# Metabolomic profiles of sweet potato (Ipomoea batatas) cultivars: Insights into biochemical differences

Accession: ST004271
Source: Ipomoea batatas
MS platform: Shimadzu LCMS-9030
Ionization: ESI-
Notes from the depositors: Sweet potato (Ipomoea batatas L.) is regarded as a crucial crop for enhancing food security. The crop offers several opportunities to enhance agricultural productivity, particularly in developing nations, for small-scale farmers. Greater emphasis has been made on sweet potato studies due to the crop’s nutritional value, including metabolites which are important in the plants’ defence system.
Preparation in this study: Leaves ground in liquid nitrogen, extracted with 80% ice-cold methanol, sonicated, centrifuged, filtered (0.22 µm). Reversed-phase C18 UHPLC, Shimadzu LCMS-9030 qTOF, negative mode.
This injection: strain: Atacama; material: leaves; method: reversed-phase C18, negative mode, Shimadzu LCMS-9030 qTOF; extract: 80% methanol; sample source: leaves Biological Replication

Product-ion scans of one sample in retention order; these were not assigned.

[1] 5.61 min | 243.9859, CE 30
STRONG [over 25%] at m/z 165.0182,196.4985,234.5632,242.0202.

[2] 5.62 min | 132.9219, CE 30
STRONG [over 25%] at m/z 100.9327.

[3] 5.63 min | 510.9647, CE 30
STRONG [over 25%] at m/z 431.0061.
WEAK [up to 25%] at m/z 313.0362.

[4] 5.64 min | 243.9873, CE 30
STRONG [over 25%] at m/z 227.0340.

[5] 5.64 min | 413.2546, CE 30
STRONG [over 25%] at m/z 169.5167.

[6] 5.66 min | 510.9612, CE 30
STRONG [over 25%] at m/z 313.0371,431.0054.

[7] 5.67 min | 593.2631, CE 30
STRONG [over 25%] at m/z 593.2645.
WEAK [up to 25%] at m/z 225.0033.

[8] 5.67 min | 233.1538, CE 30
STRONG [over 25%] at m/z 233.1559.

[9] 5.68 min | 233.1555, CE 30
STRONG [over 25%] at m/z 233.1551.

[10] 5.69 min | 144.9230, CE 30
STRONG [over 25%] at m/z 100.9323.

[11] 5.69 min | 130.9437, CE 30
STRONG [over 25%] at m/z 100.9326.

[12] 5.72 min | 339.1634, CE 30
STRONG [over 25%] at m/z 183.0111,339.1647.
WEAK [up to 25%] at m/z 180.1102.

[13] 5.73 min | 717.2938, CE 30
STRONG [over 25%] at m/z 381.2054,555.2648.

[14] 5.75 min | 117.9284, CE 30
STRONG [over 25%] at m/z 100.9255.

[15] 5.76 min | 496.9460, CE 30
STRONG [over 25%] at m/z 416.9900.

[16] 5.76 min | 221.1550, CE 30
STRONG [over 25%] at m/z 205.1241,221.1526.

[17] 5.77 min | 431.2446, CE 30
STRONG [over 25%] at m/z 145.0280.

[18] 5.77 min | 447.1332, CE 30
STRONG [over 25%] at m/z 447.1360.
WEAK [up to 25%] at m/z 192.8797.

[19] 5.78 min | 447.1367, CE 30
STRONG [over 25%] at m/z 447.1341.
WEAK [up to 25%] at m/z 149.0007,161.0247.

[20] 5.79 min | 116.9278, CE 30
STRONG [over 25%] at m/z 100.9278.

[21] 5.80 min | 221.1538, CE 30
STRONG [over 25%] at m/z 205.1216,206.1328,221.1544.

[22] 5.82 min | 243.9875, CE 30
STRONG [over 25%] at m/z 242.0235.

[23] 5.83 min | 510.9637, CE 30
STRONG [over 25%] at m/z 431.0081.
WEAK [up to 25%] at m/z 331.3135.

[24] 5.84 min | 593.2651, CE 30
STRONG [over 25%] at m/z 593.2636.

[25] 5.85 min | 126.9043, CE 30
STRONG [over 25%] at m/z 126.9061.

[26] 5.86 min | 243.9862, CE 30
STRONG [over 25%] at m/z 149.0076.

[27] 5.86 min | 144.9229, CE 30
STRONG [over 25%] at m/z 100.9325.

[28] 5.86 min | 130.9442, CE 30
STRONG [over 25%] at m/z 100.9331.

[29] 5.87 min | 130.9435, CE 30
STRONG [over 25%] at m/z 100.9340.

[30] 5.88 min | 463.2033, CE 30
STRONG [over 25%] at m/z 119.0486,463.2037.
